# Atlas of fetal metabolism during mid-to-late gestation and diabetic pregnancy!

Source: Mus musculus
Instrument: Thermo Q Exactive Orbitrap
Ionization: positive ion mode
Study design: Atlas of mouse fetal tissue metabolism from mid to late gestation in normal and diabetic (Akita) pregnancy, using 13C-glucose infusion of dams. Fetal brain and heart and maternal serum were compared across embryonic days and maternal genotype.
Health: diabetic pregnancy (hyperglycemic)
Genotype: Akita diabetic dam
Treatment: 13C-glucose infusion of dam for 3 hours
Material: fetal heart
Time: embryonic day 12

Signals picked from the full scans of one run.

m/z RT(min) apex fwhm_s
349.0530 8.83 5.5e4 19
220.0029 8.83 5.4e4 32
204.1338 8.83 5.2e4 22
494.1314 8.83 5.0e4 19
343.0109 8.83 4.8e4 22
141.9804 8.83 4.5e4 26
466.0192 8.83 3.9e4 19
290.1446 8.83 3.4e4 16
468.0277 8.83 3.3e4 19
156.0829 8.83 3.2e4 29
136.0965 8.83 3.1e4 29
234.1442 8.83 3.0e4 29
728.0829 8.83 3.0e4 13
262.0254 8.83 3.0e4 26
364.9929 8.83 2.4e4 22
246.0482 8.83 2.4e4 29
290.0834 8.83 2.3e4 19
205.0219 8.83 2.2e4 26
462.0088 8.83 2.1e4 16
142.0307 8.83 1.9e4 26
312.1305 8.83 1.9e4 22
139.0499 8.83 1.8e4 122
488.0008 8.83 1.6e4 13
607.0376 8.83 1.6e4 13
635.1498 8.83 1.6e4 19
338.3405 8.83 1.5e4 129
347.0729 8.83 1.4e4 29
240.1700 8.83 1.4e4 81
321.0003 8.83 1.4e4 16
383.2027 8.83 1.2e4 62
170.1283 8.83 1.1e4 103
242.1571 8.83 1.1e4 19
370.2322 8.83 1.1e4 281
156.0657 8.83 1.0e4 32
189.1480 8.83 9.5e3 197
276.1544 8.88 2.1e5 29
146.1648 8.88 1.9e5 35
232.1397 8.88 1.4e5 22
327.0077 8.88 8.7e4 29
205.0344 8.88 8.0e4 32
183.1488 8.88 3.7e4 29
142.0439 8.88 3.6e4 26
333.1674 8.88 3.0e4 64
179.9818 8.88 2.9e4 29
293.0831 8.88 2.5e4 16
338.0750 8.88 2.2e4 13
392.1107 8.88 2.1e4 16
245.0888 8.88 1.9e4 22
516.1140 8.88 1.9e4 19
362.0175 8.88 1.8e4 16
233.1490 8.88 1.6e4 16
248.0868 8.88 1.6e4 19
76.0761 8.88 1.0e4 19
250.0501 8.93 2.2e5 39
212.1752 8.93 2.2e5 26
161.1280 8.93 1.3e5 26
185.9898 8.93 8.7e4 29
338.0845 8.93 8.2e4 35
335.0725 8.93 6.1e4 19
184.0238 8.93 5.6e4 23
375.0947 8.93 5.3e4 32
262.1383 8.93 5.0e4 19
156.0830 8.93 3.2e4 29
445.1632 8.93 2.9e4 26
465.0763 8.93 2.3e4 16
207.9719 8.93 2.3e4 19
241.9849 8.93 1.9e4 26
173.1645 8.93 1.9e4 23
248.0520 8.93 1.7e4 22
372.0439 8.93 1.7e4 13
217.1540 8.93 1.6e4 16
120.9660 8.93 1.5e4 23
201.9638 8.93 1.3e4 26
326.9960 8.93 1.1e4 13
274.1752 8.93 1.1e4 45
324.0578 8.99 9.0e4 26
205.0814 8.99 5.7e4 23
212.1144 8.99 4.9e4 45
522.2013 8.99 3.3e4 29
262.1496 8.99 3.3e4 32
543.0733 8.99 2.2e4 16
178.0582 8.99 2.1e4 32
527.1560 8.99 1.8e4 19
156.0885 8.99 1.6e4 26
226.1068 8.99 1.2e4 140
410.1210 8.99 1.1e4 13
389.1304 9.04 6.7e4 20
588.0846 9.04 4.9e4 16
209.0684 9.04 3.6e4 29
88.1124 9.04 3.3e4 23
346.0393 9.04 2.3e4 26
284.2848 9.04 2.1e4 36
408.0746 9.04 1.9e4 20
227.0629 9.04 1.9e4 13
171.0875 9.04 1.7e4 49
366.0524 9.04 1.6e4 16
298.2731 9.04 1.5e4 106
629.2040 9.04 1.2e4 13
257.2661 9.04 1.2e4 19
263.2359 9.04 9.5e3 26
244.0783 9.10 2.2e5 16
193.0943 9.10 1.1e5 23
304.1603 9.10 7.3e4 32
402.0546 9.10 6.7e4 26
212.0723 9.10 4.3e4 45
281.2657 9.10 3.7e4 36
424.0364 9.10 3.7e4 23
198.0966 9.10 3.6e4 23
219.0260 9.10 3.1e4 16
563.5491 9.10 3.0e4 63
207.0051 9.10 2.9e4 20
366.0794 9.10 2.7e4 26
249.1438 9.10 2.0e4 23
492.2390 9.10 2.0e4 16
109.0285 9.10 1.8e4 13
405.0643 9.10 1.6e4 16
562.1527 9.10 1.6e4 13
301.0694 9.10 1.6e4 13
142.1336 9.10 1.5e4 16
112.0506 9.10 1.4e4 26
430.0564 9.10 1.3e4 20
446.0184 9.10 1.1e4 13
126.1024 9.10 1.1e4 26
174.1272 9.10 1.0e4 679
227.2222 9.15 9.0e4 36
261.1201 9.15 5.2e4 36
469.0479 9.15 4.6e4 20
178.9922 9.15 2.1e4 20
260.0522 9.15 1.8e4 53
216.0659 9.15 1.7e4 46
405.1976 9.15 1.5e4 70
198.0755 9.15 1.3e4 13
243.0257 9.21 1.6e5 26
249.0456 9.21 4.6e4 23
246.0358 9.21 3.3e4 26
215.1019 9.21 1.7e4 128
290.1701 9.21 1.3e4 13
198.1119 9.21 1.1e4 104
364.0991 9.21 8.1e3 13
191.0657 9.26 2.0e5 20
267.0561 9.26 9.5e4 20
273.0359 9.26 8.8e4 26
264.0462 9.26 6.7e4 20
282.0996 9.26 3.8e4 33
274.0393 9.26 3.6e4 20
213.0474 9.26 3.4e4 20
276.0462 9.26 3.3e4 23
275.0428 9.26 3.2e4 20
237.0151 9.26 2.7e4 20
277.0495 9.26 2.4e4 20
218.1238 9.26 2.2e4 30
156.0840 9.26 2.0e4 23
618.0717 9.26 1.9e4 33
380.1105 9.26 1.8e4 13
220.0079 9.26 1.6e4 17
226.1539 9.26 1.5e4 23
311.0825 9.26 1.5e4 13
290.0628 9.26 1.3e4 13
247.0392 9.26 1.1e4 13
432.0647 9.26 9.9e3 13
384.2194 9.26 9.5e3 307
213.0637 9.26 8.7e3 26
237.1225 9.26 7.2e3 23
313.0282 9.32 5.7e4 20
416.1107 9.32 4.9e4 37
308.0733 9.32 3.9e4 20
219.0048 9.32 3.1e4 17
314.0316 9.32 2.1e4 20
347.1659 9.32 1.8e4 17
309.0762 9.32 1.8e4 17
315.0350 9.32 1.6e4 17
317.0418 9.32 1.3e4 13
206.1019 9.32 1.2e4 150
452.1312 9.32 1.1e4 13
310.1118 9.32 1.0e4 13
292.1321 9.37 9.2e4 17
293.1355 9.37 5.3e4 17
408.1055 9.37 3.5e4 20
291.0465 9.37 3.3e4 23
212.1214 9.37 2.0e4 74
184.0474 9.37 1.7e4 69
310.0958 9.37 1.5e4 53
404.1109 9.37 1.4e4 17
271.2258 9.37 1.0e4 16
104.0990 9.37 9.5e3 36
315.1845 9.43 1.2e5 23
587.0967 9.43 8.5e4 16
295.1489 9.43 7.6e4 36
252.9922 9.43 4.7e4 23
231.0103 9.43 4.5e4 27
312.1745 9.43 4.1e4 23
333.0583 9.43 4.0e4 20
301.1688 9.43 3.5e4 40
214.9704 9.43 2.9e4 51
205.1178 9.43 2.7e4 20
595.0629 9.43 2.6e4 16
316.0312 9.43 2.5e4 13
319.1596 9.43 1.8e4 13
338.0133 9.43 1.6e4 16
314.1798 9.43 1.6e4 30
791.2564 9.43 1.3e4 13
186.0156 9.43 1.2e4 13
198.0270 9.43 1.2e4 13
296.0105 9.43 1.1e4 23
175.0822 9.43 1.1e4 36
134.0808 9.43 1.1e4 30
274.9740 9.43 1.0e4 13
186.1119 9.43 9.9e3 87
93.0653 9.43 9.2e3 37
253.1790 9.43 9.2e3 611
145.0968 9.43 8.6e3 23
189.1227 9.43 8.4e3 20
343.1906 9.48 2.1e5 20
405.0079 9.48 1.3e5 20
590.1070 9.48 9.4e4 20
586.0933 9.48 8.7e4 20
422.0344 9.48 8.5e4 20
340.1806 9.48 7.0e4 20
589.0426 9.48 6.9e4 16
427.0936 9.48 6.5e4 20
212.0098 9.48 5.2e4 17
589.1035 9.48 3.5e4 16
366.0953 9.48 3.2e4 17
684.2530 9.48 3.0e4 23
243.1366 9.48 2.9e4 159
592.0523 9.48 2.5e4 16
342.1877 9.48 2.5e4 20
591.0494 9.48 2.1e4 16
226.0552 9.48 2.1e4 30
611.0241 9.48 1.9e4 16
246.9843 9.48 1.6e4 23
291.1540 9.48 1.6e4 13
520.2518 9.48 1.5e4 16
298.1587 9.48 1.3e4 26
205.1542 9.54 5.5e4 23
212.1385 9.54 2.8e4 27
289.1131 9.54 1.4e4 27
241.9700 9.54 1.2e4 13
348.0690 9.54 1.1e4 53
213.1321 9.54 9.0e3 195
617.8207 9.54 8.4e3 43
364.0638 9.59 8.5e4 20
538.0815 9.59 4.7e4 20
342.2008 9.59 3.4e4 97
212.0476 9.59 2.2e4 57
327.5954 9.59 2.1e4 13
617.9463 9.59 1.9e4 46
303.0462 9.59 1.3e4 30
87.0920 9.59 1.3e4 17
198.0066 9.59 9.9e3 54
159.1487 9.59 8.0e3 17
177.0502 9.65 1.5e5 17
178.0535 9.65 8.0e4 17
199.0320 9.65 5.7e4 17
179.0569 9.65 4.2e4 17
200.0353 9.65 2.7e4 20
183.0396 9.65 2.6e4 23
396.1059 9.65 1.6e4 13
136.0512 9.65 1.6e4 17
201.0391 9.65 1.6e4 13
180.0602 9.65 1.6e4 13
270.1801 9.65 1.3e4 108
321.0567 9.65 1.2e4 13
81.0451 9.65 1.2e4 264
169.0855 9.65 8.9e3 280
188.0913 9.65 8.8e3 70
118.1003 9.65 8.6e3 378
128.1068 9.65 8.2e3 530
388.1950 9.65 7.4e3 181
300.2006 9.65 7.3e3 44
243.0257 9.70 2.1e5 17
281.0727 9.70 1.6e5 17
267.0561 9.70 1.2e5 20
289.0379 9.70 1.2e5 20
242.6411 9.70 8.8e4 17
264.0462 9.70 8.4e4 20
521.0649 9.70 7.6e4 17
231.0353 9.70 7.5e4 17
527.0851 9.70 6.2e4 17
319.1123 9.70 5.8e4 17
543.0471 9.70 5.7e4 17
249.0457 9.70 5.6e4 20
494.1051 9.70 5.5e4 24
228.0253 9.70 4.7e4 20
207.0050 9.70 4.3e4 17
246.0357 9.70 4.0e4 20
127.0388 9.70 3.9e4 17
549.0674 9.70 3.7e4 17
472.1232 9.70 3.6e4 17
523.0715 9.70 3.4e4 13
364.0990 9.70 3.1e4 17
570.9971 9.70 2.9e4 37
546.0573 9.70 2.8e4 13
190.0492 9.70 2.7e4 597
298.9919 9.70 2.6e4 24
98.9845 9.70 2.4e4 17
341.0940 9.70 2.0e4 13
431.1411 9.70 1.5e4 17
229.0285 9.70 1.5e4 13
286.0279 9.76 7.9e4 24
304.9997 9.76 6.8e4 24
375.1131 9.76 6.1e4 17
277.1020 9.76 4.7e4 17
524.0751 9.76 4.0e4 13
262.1382 9.76 3.4e4 17
545.0537 9.76 2.6e4 13
211.0347 9.76 2.2e4 17
500.1254 9.76 1.7e4 24
311.0196 9.76 1.7e4 24
565.0292 9.76 1.5e4 13
395.1216 9.76 1.5e4 17
324.0318 9.76 1.1e4 17
360.9946 9.76 1.0e4 17
242.1569 9.76 9.6e3 539
231.1428 9.76 9.5e3 14
229.1986 9.76 9.2e3 31
250.1279 9.76 8.6e3 37
276.1545 9.82 9.3e4 21
290.1448 9.82 9.1e4 17
508.0013 9.82 8.3e4 31
221.1485 9.82 3.1e4 24
210.0391 9.82 2.9e4 21
386.2306 9.82 2.1e4 21
402.9762 9.82 1.8e4 24
497.1150 9.82 1.5e4 17
340.0089 9.82 1.5e4 20
326.9815 9.82 1.2e4 17
744.0795 9.82 1.2e4 14
529.9845 9.82 1.2e4 24
264.1584 9.82 9.6e3 74
167.1062 9.82 9.0e3 546
187.1072 9.82 8.4e3 67
304.1603 9.87 1.3e5 17
131.1177 9.87 4.4e4 31
243.0734 9.87 4.1e4 34
228.1698 9.87 1.6e4 31
351.0674 9.87 1.3e4 14
133.1244 9.87 9.9e3 14
163.0324 9.87 9.4e3 14
376.3406 9.87 8.6e3 47
392.2861 9.87 7.8e3 37
327.0785 9.93 1.5e5 21
290.0971 9.93 1.3e5 27
343.0525 9.93 2.9e4 21
408.1597 9.93 2.1e4 21
185.1167 9.93 9.5e3 74
118.0723 9.93 9.2e3 153
146.1648 9.99 1.5e5 30
142.9477 9.99 7.0e4 24
193.0943 9.99 5.5e4 24
538.1660 9.99 5.2e4 21
128.9533 9.99 3.6e4 21
209.0684 9.99 3.5e4 24
312.0789 9.99 3.2e4 21
164.9295 9.99 3.1e4 17
192.0498 9.99 2.8e4 17
137.9835 9.99 2.6e4 28
256.0581 9.99 2.2e4 24
218.9836 9.99 1.8e4 61
203.0059 9.99 1.6e4 57
217.9492 9.99 1.4e4 37
122.0061 9.99 1.3e4 41
162.9286 9.99 1.3e4 14
144.9271 9.99 1.3e4 17
354.0345 9.99 1.3e4 14
265.0551 9.99 1.2e4 21
168.9456 9.99 1.1e4 14
125.0377 9.99 8.8e3 17
200.1276 9.99 8.5e3 435
406.2210 9.99 6.9e3 31
250.0501 10.05 2.2e5 30
340.0794 10.05 6.0e4 21
308.1075 10.05 3.3e4 27
445.1631 10.05 2.0e4 27
183.1012 10.05 1.2e4 122
190.1434 10.05 9.2e3 51
147.1124 10.10 1.0e5 20
74.0969 10.10 5.7e4 30
212.0144 10.10 5.3e4 24
222.1959 10.10 4.3e4 51
252.1434 10.10 4.0e4 175
524.1501 10.10 3.1e4 13
274.1751 10.10 1.9e4 34
212.0679 10.10 1.8e4 71
196.1801 10.10 1.4e4 30
667.1671 10.10 1.2e4 14
277.0938 10.10 1.0e4 79
146.1171 10.10 1.0e4 44
225.1224 10.10 9.5e3 244
180.1013 10.10 9.2e3 414
184.1328 10.10 8.9e3 162
161.0917 10.10 6.9e3 34
314.1782 10.10 6.4e3 141
291.0812 10.16 1.6e5 17
212.0112 10.16 9.7e4 26
382.1991 10.16 9.6e4 23
313.0629 10.16 8.5e4 17
143.1175 10.16 6.8e4 27
651.1069 10.16 6.7e4 17
240.1414 10.16 5.2e4 593
